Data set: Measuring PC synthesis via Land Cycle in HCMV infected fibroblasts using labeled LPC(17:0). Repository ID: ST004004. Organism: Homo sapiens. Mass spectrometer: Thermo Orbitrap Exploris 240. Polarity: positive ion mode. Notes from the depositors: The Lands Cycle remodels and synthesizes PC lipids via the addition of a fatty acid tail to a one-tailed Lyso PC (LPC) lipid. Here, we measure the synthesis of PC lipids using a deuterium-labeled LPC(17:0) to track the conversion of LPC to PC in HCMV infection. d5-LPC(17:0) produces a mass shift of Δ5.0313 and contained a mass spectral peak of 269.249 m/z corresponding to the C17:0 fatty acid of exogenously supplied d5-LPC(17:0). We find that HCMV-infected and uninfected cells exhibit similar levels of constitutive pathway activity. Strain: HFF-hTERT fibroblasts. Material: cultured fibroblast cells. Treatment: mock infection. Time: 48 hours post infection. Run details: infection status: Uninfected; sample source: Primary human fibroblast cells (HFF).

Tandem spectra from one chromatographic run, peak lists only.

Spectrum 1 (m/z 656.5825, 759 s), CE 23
>15% at m/z 72.0480 / 159.9660 / 194.9794 / 263.7039 / 272.8787 / 294.3452 / 580.7037 / 586.6901.

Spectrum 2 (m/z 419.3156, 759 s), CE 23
>15% at m/z 70.0611 / 96.9719 / 102.0697 / 149.0439 / 203.8827 / 410.8516 / 412.1112.

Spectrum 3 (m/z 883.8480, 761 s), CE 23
>15% at m/z 582.5497 / 584.5653 / 596.5654 / 599.5013 / 601.5152 / 627.5315.
<15% at m/z 598.5797 / 613.5136.

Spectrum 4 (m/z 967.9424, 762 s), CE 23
>15% at m/z 102.1276.
<15% at m/z 126.0322 / 175.9228 / 259.2425 / 261.9104 / 371.1948 / 545.3480 / 603.8648 / 630.5527 / 854.9649 / 883.7756.

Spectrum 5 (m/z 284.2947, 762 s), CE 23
>15% at m/z 284.2946.

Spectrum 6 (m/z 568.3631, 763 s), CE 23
>15% at m/z 136.9078 / 269.1728 / 323.7520 / 483.2694.

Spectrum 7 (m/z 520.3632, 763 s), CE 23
>15% at m/z 56.0409 / 68.9680 / 154.1859 / 164.0106 / 299.0623 / 472.9808.

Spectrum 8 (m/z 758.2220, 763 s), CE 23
>15% at m/z 239.0951 / 281.0507 / 299.0617 / 355.0699 / 359.0286 / 415.0361 / 429.0884 / 503.1068.
<15% at m/z 149.0452 / 167.0557 / 184.0738 / 221.0844 / 225.0432 / 295.1036 / 341.0185 / 369.1225 / 430.0902 / 758.2225.

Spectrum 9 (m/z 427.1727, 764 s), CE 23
>15% at m/z 427.1725.
<15% at m/z 115.8654 / 189.9171 / 201.7601 / 219.1270 / 370.4449 / 419.4554.

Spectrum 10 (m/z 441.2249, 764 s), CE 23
>15% at m/z 441.2244.
<15% at m/z 65.0424 / 101.0445 / 147.0229 / 187.0085 / 309.0957 / 352.0384 / 408.2430.

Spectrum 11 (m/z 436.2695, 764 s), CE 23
>15% at m/z 74.9047 / 75.0188 / 99.0209 / 196.2414.

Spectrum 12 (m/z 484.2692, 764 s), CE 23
>15% at m/z 133.0859 / 399.1786 / 484.2751.
<15% at m/z 89.0596 / 107.9667 / 122.0594 / 188.2238 / 467.3608.

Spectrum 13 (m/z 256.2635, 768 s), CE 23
>15% at m/z 256.2633.
<15% at m/z 256.1856.

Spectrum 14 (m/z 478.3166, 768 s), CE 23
>15% at m/z 101.0727 / 158.0984 / 299.3361 / 398.3854 / 409.4860.

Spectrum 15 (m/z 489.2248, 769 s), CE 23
>15% at m/z 489.2253.
<15% at m/z 94.0404 / 118.0865 / 226.0903 / 237.2119 / 377.1885 / 382.6646 / 418.9955 / 433.2521.

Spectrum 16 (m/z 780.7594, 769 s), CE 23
>15% at m/z 96.0303 / 184.0737 / 493.4307 / 535.9154.

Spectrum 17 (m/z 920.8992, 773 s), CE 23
>15% at m/z 102.1277.
<15% at m/z 285.8908 / 631.0205 / 714.8085.

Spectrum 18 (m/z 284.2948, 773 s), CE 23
>15% at m/z 284.2946.

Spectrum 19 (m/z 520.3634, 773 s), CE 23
>15% at m/z 63.9306 / 64.9027 / 188.1299 / 508.5483.

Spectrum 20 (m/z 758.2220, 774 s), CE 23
>15% at m/z 239.0948 / 281.0511 / 299.0619 / 355.0697 / 359.0293 / 415.0367 / 429.0888 / 503.1075.
<15% at m/z 149.0453 / 167.0556 / 184.0736 / 221.0839 / 225.0432 / 295.1032 / 316.3614 / 341.0185 / 514.6023 / 758.2228.

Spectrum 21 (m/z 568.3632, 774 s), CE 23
>15% at m/z 94.9868 / 203.0697 / 445.0596 / 483.2713 / 510.1331.

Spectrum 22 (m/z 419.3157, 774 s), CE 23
>15% at m/z 176.1331 / 180.0823 / 315.0415 / 363.1705 / 402.3867.

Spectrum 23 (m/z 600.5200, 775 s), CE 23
>15% at m/z 87.9892 / 133.0858 / 145.0507 / 175.9789 / 187.2231 / 195.0596 / 221.8957 / 307.1713 / 329.7648 / 364.0899 / 426.0473 / 429.8189 / 576.0846.

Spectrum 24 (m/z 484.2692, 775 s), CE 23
>15% at m/z 89.0597 / 399.1773 / 467.3558 / 484.2744.
<15% at m/z 83.0266 / 87.9585 / 95.9162 / 106.9172 / 115.9926 / 133.0860 / 177.1122 / 235.1995 / 267.8177 / 285.2999.

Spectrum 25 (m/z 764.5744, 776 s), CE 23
>15% at m/z 102.1277 / 663.4516.
<15% at m/z 85.1013 / 101.8679 / 114.8989 / 170.8759 / 203.1699 / 226.9482 / 307.7168 / 472.1617 / 537.9722 / 551.3295 / 607.3893 / 672.3323 / 714.6488.

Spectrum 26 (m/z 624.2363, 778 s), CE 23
>15% at m/z 66.9304 / 79.0540 / 123.9446 / 157.9892 / 197.7919 / 319.1957 / 434.0318 / 606.2317.

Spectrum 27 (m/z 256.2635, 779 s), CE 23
>15% at m/z 256.2632.

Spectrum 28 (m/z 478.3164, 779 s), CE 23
>15% at m/z 91.1213 / 224.1715 / 294.0044 / 320.1345.

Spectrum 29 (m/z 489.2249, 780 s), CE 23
>15% at m/z 489.2251.
<15% at m/z 152.9741 / 202.0655 / 206.9795 / 222.0782 / 222.0940 / 330.2122 / 377.1872 / 433.2498.

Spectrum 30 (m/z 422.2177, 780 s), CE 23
>15% at m/z 67.8796 / 68.8889 / 125.1570 / 230.8110 / 252.7264.

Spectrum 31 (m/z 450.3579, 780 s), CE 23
>15% at m/z 74.0080 / 95.0853 / 96.9467 / 103.0596 / 186.9959 / 327.1562 / 404.2238.

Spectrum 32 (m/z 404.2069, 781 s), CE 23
>15% at m/z 67.0338 / 68.9843 / 119.9470 / 129.1232.

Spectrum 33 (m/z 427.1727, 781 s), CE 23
>15% at m/z 427.1725.
<15% at m/z 58.0681 / 71.0852 / 388.6819.

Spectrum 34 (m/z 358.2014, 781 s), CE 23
>15% at m/z 253.1537 / 358.2007.

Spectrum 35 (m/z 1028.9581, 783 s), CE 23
>15% at m/z 156.1900 / 236.9560 / 324.6752 / 476.0284 / 969.7859.

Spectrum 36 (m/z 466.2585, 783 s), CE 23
>15% at m/z 62.0268 / 84.1009 / 96.1253 / 197.9608 / 322.9706 / 324.0243 / 339.3909 / 351.8219 / 372.7150 / 420.1533 / 428.4372.

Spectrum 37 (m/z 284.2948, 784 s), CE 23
>15% at m/z 284.2945.

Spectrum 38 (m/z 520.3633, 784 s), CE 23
>15% at m/z 64.9338 / 69.0151 / 99.1257 / 166.0779 / 303.2958 / 315.7396 / 329.1602 / 473.4496 / 509.0465.

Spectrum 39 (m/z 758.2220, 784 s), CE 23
>15% at m/z 221.0845 / 239.0948 / 281.0512 / 299.0618 / 355.0702 / 359.0287 / 415.0366 / 429.0887 / 503.1074.
<15% at m/z 149.0452 / 164.8331 / 167.0557 / 184.0735 / 225.0432 / 295.1036 / 341.0184 / 688.3366 / 758.2230.

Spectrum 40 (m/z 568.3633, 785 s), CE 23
>15% at m/z 251.0672 / 327.3847 / 379.8564 / 443.7998 / 468.1880 / 483.2726.

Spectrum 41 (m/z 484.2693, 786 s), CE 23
>15% at m/z 399.1779 / 484.2746.
<15% at m/z 74.9784 / 93.8758 / 107.9669 / 113.9201 / 327.2021 / 377.0871 / 467.3568.

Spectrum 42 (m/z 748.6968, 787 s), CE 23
>15% at m/z 82.0291 / 167.9865 / 184.0733 / 186.0683 / 310.7529 / 564.7212 / 589.6115 / 658.4730.

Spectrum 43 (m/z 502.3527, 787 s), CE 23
>15% at m/z 53.9388 / 163.9504 / 167.0553 / 281.0536 / 299.0620 / 415.0369.

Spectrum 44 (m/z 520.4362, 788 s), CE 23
>15% at m/z 56.0817 / 95.9677 / 164.1776 / 208.1086 / 292.8645 / 344.7467 / 367.9528 / 387.7148 / 400.2268 / 446.0415.

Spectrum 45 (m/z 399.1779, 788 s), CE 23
>15% at m/z 399.1775.
<15% at m/z 116.1071 / 134.1176 / 380.3518 / 381.3554.

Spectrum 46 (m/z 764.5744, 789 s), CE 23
>15% at m/z 102.1276 / 607.3909 / 663.4551.
<15% at m/z 94.0097 / 307.9165 / 498.9400 / 648.5245.

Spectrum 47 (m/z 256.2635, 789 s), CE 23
>15% at m/z 256.2633.

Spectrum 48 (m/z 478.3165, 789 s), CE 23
>15% at m/z 52.6081 / 55.2073 / 62.1834 / 74.9359 / 78.6150 / 94.6366 / 107.5743 / 112.7317 / 138.2352 / 166.7414 / 254.4119 / 279.1680 / 370.4887.

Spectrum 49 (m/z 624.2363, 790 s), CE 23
>15% at m/z 77.5506 / 84.3879 / 111.6359 / 132.6248 / 133.7515 / 178.6720 / 239.0949 / 380.4795 / 386.2613 / 407.6072 / 535.8127.

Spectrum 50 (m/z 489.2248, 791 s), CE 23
>15% at m/z 489.2251.
<15% at m/z 75.9947 / 377.1877 / 433.2503.

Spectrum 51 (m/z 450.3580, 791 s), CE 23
>15% at m/z 110.8769 / 155.1448 / 353.9789 / 372.9424 / 399.8979.

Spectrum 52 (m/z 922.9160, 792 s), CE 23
>15% at m/z 102.1277.
<15% at m/z 137.9066 / 154.8258 / 216.9225 / 251.8894 / 430.2437 / 707.7906 / 863.9526.

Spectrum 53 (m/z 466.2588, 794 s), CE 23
>15% at m/z 77.8986 / 216.9032 / 267.7438 / 317.8376.

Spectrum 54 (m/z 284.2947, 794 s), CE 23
>15% at m/z 284.2946.

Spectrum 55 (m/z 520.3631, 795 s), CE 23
>15% at m/z 67.8929 / 76.8971 / 94.9565 / 133.8501 / 187.8238 / 382.9741 / 406.8726 / 470.7960.

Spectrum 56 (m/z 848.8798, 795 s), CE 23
>15% at m/z 102.1276 / 549.4869 / 551.5038 / 575.5036.
<15% at m/z 113.8376 / 198.0142 / 322.6717 / 577.5161 / 811.3248.

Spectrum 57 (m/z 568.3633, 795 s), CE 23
>15% at m/z 70.9776 / 163.9513 / 239.8546 / 313.9706 / 340.1957 / 419.8796 / 451.7625 / 483.2734 / 488.2175 / 551.0344.

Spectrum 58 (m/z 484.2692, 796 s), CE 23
>15% at m/z 399.1777 / 467.3579 / 484.2750.
<15% at m/z 80.0534 / 107.9668 / 120.9403 / 133.0863 / 177.1121 / 209.1177 / 233.2406 / 258.0284 / 361.7768 / 412.1618 / 466.2232.

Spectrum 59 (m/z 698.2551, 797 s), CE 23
>15% at m/z 102.1277 / 119.1459 / 151.1053 / 156.1734 / 221.0845 / 225.0426 / 239.0950 / 295.1035 / 299.0634 / 367.2274 / 369.1219 / 505.4195 / 509.4567 / 537.4883.

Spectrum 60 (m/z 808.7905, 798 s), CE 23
>15% at m/z 120.9245 / 222.2426 / 235.0384 / 293.9754 / 440.1447 / 681.8628 / 712.9839.

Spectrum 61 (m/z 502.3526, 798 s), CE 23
>15% at m/z 75.8790 / 81.1006 / 167.0562 / 217.1516 / 281.0510 / 299.0615 / 354.0956 / 415.0385 / 450.0657 / 482.1856.

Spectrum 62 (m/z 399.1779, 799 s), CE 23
>15% at m/z 399.1776.
<15% at m/z 116.1068 / 134.1175 / 380.3519 / 381.3549.

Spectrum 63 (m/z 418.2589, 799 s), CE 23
>15% at m/z 64.0875 / 82.0497 / 85.9525 / 209.0529 / 248.2804 / 326.2388.

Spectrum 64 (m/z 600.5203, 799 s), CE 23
>15% at m/z 65.9088 / 80.9913 / 125.0529 / 133.0855 / 242.1237 / 265.9127 / 424.0117 / 447.9749.

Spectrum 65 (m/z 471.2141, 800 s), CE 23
>15% at m/z 471.2143.
<15% at m/z 79.9250 / 157.0929 / 394.7407 / 405.3220 / 450.7842.

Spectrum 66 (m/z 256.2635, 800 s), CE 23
>15% at m/z 256.2633.
<15% at m/z 256.1860.

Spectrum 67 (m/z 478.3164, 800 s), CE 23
>15% at m/z 59.9230 / 89.0097 / 139.0316 / 309.9752 / 380.0859 / 398.1375.

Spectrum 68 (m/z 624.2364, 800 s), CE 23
>15% at m/z 78.9323 / 90.9289 / 103.0557 / 148.1948 / 166.8055 / 245.8761 / 262.8898 / 295.1038 / 313.8015 / 347.8581 / 411.9352.

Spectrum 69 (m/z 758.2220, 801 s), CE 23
>15% at m/z 184.0732 / 221.0845 / 239.0943 / 281.0515 / 299.0615 / 355.0697 / 359.0283 / 415.0374 / 429.0887 / 503.1071.
<15% at m/z 149.0450 / 167.0557 / 225.0429 / 295.1036 / 341.0198 / 369.1235 / 475.0010 / 758.2212.

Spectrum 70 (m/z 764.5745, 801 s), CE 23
>15% at m/z 102.1276 / 607.3898 / 663.4564.
<15% at m/z 104.0478 / 285.1286 / 328.2945 / 329.9975 / 551.3289 / 692.5051.

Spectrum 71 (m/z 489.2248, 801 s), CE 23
>15% at m/z 489.2253.
<15% at m/z 93.0486 / 144.9009 / 377.1893 / 418.9955 / 433.2533.

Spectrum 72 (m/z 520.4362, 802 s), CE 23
>15% at m/z 69.9196 / 140.0731 / 170.8074 / 234.0394 / 248.1653 / 311.2892.

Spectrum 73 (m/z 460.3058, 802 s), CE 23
>15% at m/z 65.0559 / 82.0556 / 101.0881 / 124.1507 / 159.9867 / 183.9928.

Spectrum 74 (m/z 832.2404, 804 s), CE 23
>15% at m/z 221.0841 / 239.0952 / 299.0620 / 355.0699 / 429.0903.
<15% at m/z 99.0888 / 108.9903 / 126.0879 / 148.9061 / 201.0618 / 264.9549 / 281.0509 / 356.0736 / 359.0303 / 391.7057 / 408.4879 / 415.0382 / 773.9493.
